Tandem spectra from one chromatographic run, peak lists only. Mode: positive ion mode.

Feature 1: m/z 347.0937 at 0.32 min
strong (>30%): 347.0933
medium (5-30%): 281.1189 280.1226 243.0769 237.0254 220.0560 205.0548 191.0371 182.9938 182.0319 165.0527 153.0326 148.0741 145.0459 142.0838 136.0721 127.0423 123.0435

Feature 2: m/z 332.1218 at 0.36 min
strong (>30%): 265.0583 228.0735 219.0160 205.0528 201.0059 182.0325 161.0274 153.0287 146.0222 140.0226 128.0218 119.0178
medium (5-30%): 170.0331 169.0426 155.0261 152.0220 142.0380 98.9741

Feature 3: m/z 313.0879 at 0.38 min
strong (>30%): 313.0877
medium (5-30%): 311.0746
weak (<5%): 219.0147 161.0074 149.0181

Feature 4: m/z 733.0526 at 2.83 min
strong (>30%): 644.0083 622.0296 377.0174
medium (5-30%): 149.0076 131.0004 115.0353

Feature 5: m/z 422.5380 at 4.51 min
strong (>30%): 297.4901 149.0084 131.0004
medium (5-30%): 112.9883

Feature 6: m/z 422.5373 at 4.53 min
strong (>30%): 167.0216 149.0094 130.9997 98.9742

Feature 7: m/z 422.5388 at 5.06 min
strong (>30%): 376.5158 149.0120 131.0001
medium (5-30%): 385.5181 112.9926

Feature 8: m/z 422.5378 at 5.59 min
strong (>30%): 149.0123 130.9996
medium (5-30%): 317.4896 297.4916 267.4795 167.0227

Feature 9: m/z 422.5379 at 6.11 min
strong (>30%): 149.0090 130.9984
medium (5-30%): 167.0199 58.9615

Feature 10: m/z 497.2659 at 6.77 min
strong (>30%): 473.1966 457.2315 337.2714
medium (5-30%): 474.1977 458.2340 455.1899 439.2223 338.2781 195.0015 136.9272 120.9643
weak (<5%): 475.2060 377.2666 359.2607 337.2001 319.1926 210.9664 176.9904

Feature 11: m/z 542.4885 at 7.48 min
strong (>30%): 542.4886 200.1634
medium (5-30%): 326.3031 201.1676 182.1542
weak (<5%): 327.3018 195.0946

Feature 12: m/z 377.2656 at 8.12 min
strong (>30%): 377.2652
medium (5-30%): 338.2068 337.2074 319.1930 149.0118 130.9990

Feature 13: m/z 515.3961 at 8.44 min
strong (>30%): 350.7599 350.2573 331.2167 231.1418
medium (5-30%): 405.2525 388.2414 387.2404 351.2556 332.2196 313.2699 313.2026 295.1895 240.1444 223.0470 167.0202 149.0117 131.0005 112.0266

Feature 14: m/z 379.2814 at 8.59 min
strong (>30%): 379.2812
medium (5-30%): 340.2242 339.2191 321.2089 223.0456 184.0741 130.9990
weak (<5%): 357.2374

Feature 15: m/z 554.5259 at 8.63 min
strong (>30%): 554.5251 156.1374
medium (5-30%): 551.6277 382.3652 184.1692 170.1507
weak (<5%): 537.5049 506.3586 157.1419

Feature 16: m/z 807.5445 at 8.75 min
strong (>30%): 807.5461 184.0720
medium (5-30%): 751.5235 627.5339 146.9783
weak (<5%): 752.5303 628.5402 606.5497 605.5481 337.2780 283.2600 207.9933 185.0744 124.9966 86.0950

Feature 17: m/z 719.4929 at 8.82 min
strong (>30%): 719.4924 184.0718
medium (5-30%): 578.5258 577.5234 185.0765
weak (<5%): 716.4700 308.2930 282.2790

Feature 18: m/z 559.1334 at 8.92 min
strong (>30%): 559.1315
medium (5-30%): 357.0654 301.0586 299.0583 285.0087 225.0413 224.0620 223.0640
weak (<5%): 373.1028 358.0638 356.0706 355.0699 287.0082 227.0406 226.0447 225.0635

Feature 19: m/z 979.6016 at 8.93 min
strong (>30%): 979.6012
medium (5-30%): 306.2785
weak (<5%): 699.3640 684.3756 683.3658 617.5021 616.5240 600.5027 599.5023 576.5078 575.5034 337.2699 335.2542 308.2917 307.2781 282.2775 279.2232 261.2205

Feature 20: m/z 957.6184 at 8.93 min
strong (>30%): 615.4991 337.2724 335.2570
medium (5-30%): 617.5042 616.5022 598.4932 597.4896 353.2688 339.2844 338.2774 336.2605 262.2250 261.2188 243.2085
weak (<5%): 333.2414 317.2460 263.2365 259.2042

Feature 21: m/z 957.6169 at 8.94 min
strong (>30%): 616.5027 615.5000 337.2734 335.2578
medium (5-30%): 617.5066 598.4924 597.4900 353.2678 339.2870 338.2767 336.2609 263.2353 262.2221 261.2202 243.2095
weak (<5%): 259.2029 149.1316 123.1154

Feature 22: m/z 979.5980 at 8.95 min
strong (>30%): 979.5994
medium (5-30%): 306.2777
weak (<5%): 699.3541 684.3569 683.3619 635.5316 617.5102 599.5048 577.5189 576.5052 575.5037 339.2878 337.2700 336.2609 308.2899 307.2826 283.2802 282.2764

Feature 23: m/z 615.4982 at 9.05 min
strong (>30%): 615.4985
medium (5-30%): 612.5653 598.4935 597.4855 523.4474 503.4186 503.3686 337.2760 335.2632 297.2533 261.2192 200.1634 189.1647 175.1481 161.1299 159.1136 149.1300 147.1161

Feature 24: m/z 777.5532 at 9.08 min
strong (>30%): 633.5827 616.5018 615.5007 184.0718
medium (5-30%): 777.5590 635.5861 634.5874 617.5021 597.4930 456.2185 455.2156 339.2905 337.2737 335.2571 308.2968 261.2217 186.0772 185.0772

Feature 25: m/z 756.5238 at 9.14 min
strong (>30%): 597.4874 184.0718
medium (5-30%): 599.4936 598.4920
weak (<5%): 597.4191 337.2751 335.2586 317.2462 306.2796 304.2609 263.2304 261.2168 185.0749 163.0371 159.1171 135.1156 124.9983 95.0845

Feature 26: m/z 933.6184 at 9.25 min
strong (>30%): 335.2574 313.2727 261.2201
medium (5-30%): 592.5028 591.4991 574.4926 573.4893 353.2700 336.2614 314.2768 262.2239 243.2091
weak (<5%): 575.4997 337.2664 317.2478 315.2788 239.2372 163.1458

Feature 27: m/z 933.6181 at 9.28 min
strong (>30%): 573.4871 335.2574 313.2716 261.2195
medium (5-30%): 592.5038 591.5000 574.4899 337.2697 336.2603 314.2758 305.9788 262.2209 243.2112 239.2357 184.0722 177.0533
weak (<5%): 353.2643 163.1487

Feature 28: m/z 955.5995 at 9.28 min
strong (>30%): 955.5983 613.4833
medium (5-30%): 788.6262 784.5806 614.4882 599.5055 351.2524 339.2900 337.2727 306.2787 282.2808 277.2146 184.0706 146.9774
weak (<5%): 953.4652 335.2591 261.2210 149.1348

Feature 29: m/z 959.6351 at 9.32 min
strong (>30%): 617.5162 339.2887 335.2575
medium (5-30%): 957.6050 956.6009 955.5991 618.5170 600.5078 599.5029 353.2684 340.2932 337.2691 336.2613 265.2519 261.2196
weak (<5%): 619.5212 341.2944 243.2090

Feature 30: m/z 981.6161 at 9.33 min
strong (>30%): 981.6152
medium (5-30%): 575.5034 306.2783 282.2776
weak (<5%): 979.5916 978.5924 977.5770 810.6047 600.5167 599.4983 577.5134 576.5037 355.2840 339.2895 308.2895 307.2795 304.2618 283.2823

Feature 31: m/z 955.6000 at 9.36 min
strong (>30%): 955.6005
weak (<5%): 953.5876 953.4532 810.5980 788.6274 700.3536 699.3619 617.5128 599.5070 340.2947 339.2876 337.2683 336.2631 335.2602 313.2724 282.2784 261.2194 184.0700

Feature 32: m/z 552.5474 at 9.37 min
strong (>30%): 552.5472 170.1524
medium (5-30%): 550.6282 366.3723 184.1671 171.1559
weak (<5%): 535.5336 534.5321 440.4515 113.0947

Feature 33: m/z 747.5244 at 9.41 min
strong (>30%): 747.5248 184.0718
medium (5-30%): 603.5285 185.0741
weak (<5%): 744.4692 605.5477 604.5342 337.2771 335.2519 313.2697

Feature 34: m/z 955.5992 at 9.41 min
strong (>30%): 955.5999
medium (5-30%): 953.4609 788.6136 615.5001 353.2664 337.2736 282.2785 261.2149 184.0716
weak (<5%): 953.5792 785.5797 699.3677 616.5000 551.5057 335.2528 305.9776

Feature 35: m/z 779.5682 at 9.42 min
strong (>30%): 618.5200 617.5151 339.2903 335.2558 184.0712
medium (5-30%): 635.5881 634.5889 619.5125 615.4957 600.5045 599.5043 591.5748 340.2905 336.2593 261.2206 243.2083 185.0738 146.9806

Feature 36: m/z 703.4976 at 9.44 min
strong (>30%): 703.4976
medium (5-30%): 700.4780 184.0714
weak (<5%): 603.5382 399.1958 313.2731 312.2963

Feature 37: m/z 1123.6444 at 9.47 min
strong (>30%): 1123.6438
weak (<5%): 845.4084 843.3918 616.5054 339.2844 338.2742 337.2727 335.2563

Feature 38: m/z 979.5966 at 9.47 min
strong (>30%): 979.5973 575.5034 306.2785
medium (5-30%): 810.5917 600.5062 599.5058 577.5172 576.5139 339.2875 308.2917 307.2816 304.2659 283.2829 282.2774
weak (<5%): 699.3528 335.2592

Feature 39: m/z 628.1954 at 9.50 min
strong (>30%): 356.0697 355.0688 299.0605 285.0083 223.0623
medium (5-30%): 429.0889 372.1011 371.1001 360.0286 359.0274 357.0663 341.0155 300.0598 297.0815 281.0514 266.9958 225.0410 224.0631

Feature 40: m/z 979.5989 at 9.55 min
strong (>30%): 979.5996
weak (<5%): 817.5387 700.3594 699.3568 599.4985 577.5195 576.5025 575.5070 537.3016 353.2700 307.2789 306.2783 282.2787 261.2206 184.0727

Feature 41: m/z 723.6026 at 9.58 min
strong (>30%): 723.6022
medium (5-30%): 184.0720
weak (<5%): 721.5918 720.6053 720.4781 185.0795

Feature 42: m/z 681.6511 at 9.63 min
strong (>30%): 646.6328 645.6304 381.3840
medium (5-30%): 663.6359 647.6376 382.3871 365.3601 364.3574 100.1113
weak (<5%): 681.6573 664.6460 648.6363 646.5484 627.6220 383.3897 363.3724 117.1362

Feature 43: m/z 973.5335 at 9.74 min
strong (>30%): 163.0372
medium (5-30%): 794.4951 793.4914 399.1086 164.0410
weak (<5%): 796.5000 795.4958 632.4623 631.4572 400.1092 237.0741 145.0268 135.0433

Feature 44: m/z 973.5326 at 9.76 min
strong (>30%): 163.0373
medium (5-30%): 794.4931 793.4880 399.1080 164.0411
weak (<5%): 795.4949 632.4654 631.4529 575.5136 573.4827 400.1082 306.2762 304.2643 282.2784 237.0738 165.0468 145.0274 135.0430

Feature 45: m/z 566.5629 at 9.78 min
strong (>30%): 566.5631 184.1683
medium (5-30%): 366.3753 310.3090 299.3033 282.2796 185.1724
weak (<5%): 564.5486 549.5494 440.4541 423.4308 327.3368 311.3105 309.3275 283.2829 281.2993 182.1569 127.1097

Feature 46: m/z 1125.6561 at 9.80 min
strong (>30%): 1125.6578
weak (<5%): 846.4128 845.4094 618.5194 617.5129 601.5081 600.5087 338.2778 337.2729 163.0577

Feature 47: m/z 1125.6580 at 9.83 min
strong (>30%): 1125.6587
weak (<5%): 846.4186 845.4196 618.5189 600.5115 338.2758 337.2753

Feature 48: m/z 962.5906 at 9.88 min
strong (>30%): 962.5918
medium (5-30%): 683.3595
weak (<5%): 799.5297 684.3677 682.3552 681.3469

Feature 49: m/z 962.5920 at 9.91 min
strong (>30%): 962.5917
medium (5-30%): 683.3669 681.3494 353.2702 261.2211
weak (<5%): 799.5378 684.3594 682.3467 354.2693 335.2575 263.2396 262.2222 243.2081 184.0752 177.0539

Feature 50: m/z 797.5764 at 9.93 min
strong (>30%): 184.0715
medium (5-30%): 782.5719 660.6002 659.5979 339.2882 335.2567 261.2200
weak (<5%): 783.5772 617.5144 599.5019 340.2928 337.2752 336.2585 263.2382 243.2104 185.0756 123.1145 121.0996

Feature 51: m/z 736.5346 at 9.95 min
strong (>30%): 736.5342
medium (5-30%): 184.0716
weak (<5%): 734.5770 575.5111 574.4798 482.3083 340.2942 339.2799 337.2791 308.2914 305.2662 304.2652 185.0777

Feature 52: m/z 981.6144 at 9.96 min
strong (>30%): 981.6127 306.2792
medium (5-30%): 599.5045 577.5178 576.5160 575.5047 405.9029 307.2803 283.2852 282.2776 206.0557 184.0747
weak (<5%): 979.5264 810.5959 736.5426 600.5071 578.5128 304.2600

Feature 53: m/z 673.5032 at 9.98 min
strong (>30%): 673.5024
medium (5-30%): 671.4860 337.2317
weak (<5%): 393.2601 362.0306 338.2372 335.2148

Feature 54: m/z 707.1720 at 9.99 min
strong (>30%): 707.1700
medium (5-30%): 371.0994 361.0309 360.0315 359.0284 357.0674 356.0701 355.0691 301.0610 299.0599 223.0614
weak (<5%): 431.0849 373.0990 300.0645 287.0033 285.0083 225.0464 224.0631

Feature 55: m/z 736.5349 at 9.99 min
strong (>30%): 184.0727
medium (5-30%): 736.5391 734.5668 559.3972 339.2926 308.2939 304.2634 262.2521 163.0376
weak (<5%): 560.5058 542.4918 305.2616 280.2626 263.2287 185.0809

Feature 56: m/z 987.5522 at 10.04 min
strong (>30%): 177.0536 163.0368
medium (5-30%): 808.5056 807.5046 794.4983 793.4938 413.1267 178.0568 145.0262
weak (<5%): 822.5939 809.5120 795.4889 599.5081 405.9034 164.0396 135.0433

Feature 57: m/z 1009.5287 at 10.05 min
strong (>30%): 1009.5338
medium (5-30%): 1007.6328 1007.5558 830.5033 829.4985 738.5460 405.9025 177.0509 163.0366

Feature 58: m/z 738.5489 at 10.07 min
strong (>30%): 738.5502
medium (5-30%): 308.2955 304.2645 262.2518 184.0703
weak (<5%): 735.4780 601.5203 599.5025 598.4947 597.4806 560.5035 542.4897 339.2885 306.2774 305.2675 280.2664 245.2271 125.0011

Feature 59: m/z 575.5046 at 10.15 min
strong (>30%): 575.5049 163.0368
medium (5-30%): 573.4955 263.2344 239.2363 164.0396 163.1480 145.0258 135.0428 123.1171 95.0832
weak (<5%): 573.6014 282.2787 161.1320 109.1018

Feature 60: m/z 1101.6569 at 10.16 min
strong (>30%): 1101.6591
weak (<5%): 846.4196 845.4156 577.5209 576.5092 575.5039 339.2861 338.2741 337.2718 314.2759 313.2727 163.0580

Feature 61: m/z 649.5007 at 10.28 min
strong (>30%): 649.5034
medium (5-30%): 647.4861 337.2353
weak (<5%): 393.2572 338.2365 337.2705 282.2776 109.1017

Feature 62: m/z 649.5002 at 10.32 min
strong (>30%): 649.5028
medium (5-30%): 647.4860 479.3654 339.2905
weak (<5%): 480.3774 393.2610 353.2726 337.2356 265.2494 177.0516

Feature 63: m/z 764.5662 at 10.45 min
strong (>30%): 764.5651 184.0715
medium (5-30%): 762.6035 185.0755
weak (<5%): 535.2770 186.0767 124.9974

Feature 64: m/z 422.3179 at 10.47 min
strong (>30%): 422.3159
medium (5-30%): 407.2975 379.2605 269.1482 255.1371 243.1380 231.1366 230.1273 229.1236 218.1264 217.1201 204.1112 203.1059 202.0964 201.0861 189.0838 165.0918 164.0775

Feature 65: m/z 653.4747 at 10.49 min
strong (>30%): 653.4760
medium (5-30%): 651.5170 373.2346 318.2110 317.2066

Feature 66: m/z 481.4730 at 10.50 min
strong (>30%): 282.2783 226.2141
medium (5-30%): 310.3080 299.3011 283.2826 281.2939 254.2524 243.2418 227.2189 225.2277
weak (<5%): 300.3044 215.2109

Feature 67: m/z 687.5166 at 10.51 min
strong (>30%): 687.5188
medium (5-30%): 685.4310 655.4911 351.2509
weak (<5%): 656.4966 337.2752

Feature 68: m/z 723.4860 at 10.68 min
strong (>30%): 262.2513 163.0380
medium (5-30%): 708.5838 551.3344 547.5290 546.5250 528.5109 295.0607 280.2645 263.2573 250.2525 184.0709 164.0381
weak (<5%): 685.4277 663.4520 607.3890 530.5300 284.2967

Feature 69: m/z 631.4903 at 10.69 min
strong (>30%): 631.4919
medium (5-30%): 629.4775
weak (<5%): 375.2480 353.2691 335.2549 320.2258 319.2235 313.2707 261.2183

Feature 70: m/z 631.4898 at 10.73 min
strong (>30%): 631.4905 629.4752
medium (5-30%): 319.2233
weak (<5%): 337.2681 317.2042 313.2693 169.1585

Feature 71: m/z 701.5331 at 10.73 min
strong (>30%): 701.5333
medium (5-30%): 698.4933 365.2673
weak (<5%): 699.5153 698.9932 421.2862

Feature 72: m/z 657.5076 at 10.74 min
strong (>30%): 657.5056 655.4902
medium (5-30%): 375.2497 319.2231
weak (<5%): 376.2527 339.2898 337.2789 320.2268 301.2126

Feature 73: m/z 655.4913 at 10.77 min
strong (>30%): 655.4910
medium (5-30%): 375.2515 319.2232
weak (<5%): 653.4820 339.2845 337.2701 320.2241 135.1153

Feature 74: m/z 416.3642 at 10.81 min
strong (>30%): 151.0735
medium (5-30%): 416.3644 191.1051 177.0887 152.0792 150.0657
weak (<5%): 205.1202 192.1098 165.0899 164.0807 163.0723 153.0604 149.0950 138.0651 137.0574 123.0780 122.0732 111.0435

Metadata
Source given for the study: food metagenome
Instrument: maXis
Method: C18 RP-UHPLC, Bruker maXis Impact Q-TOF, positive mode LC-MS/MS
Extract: ethanol
Material: food and beverage
Study: Global Foodomics dataset 3500
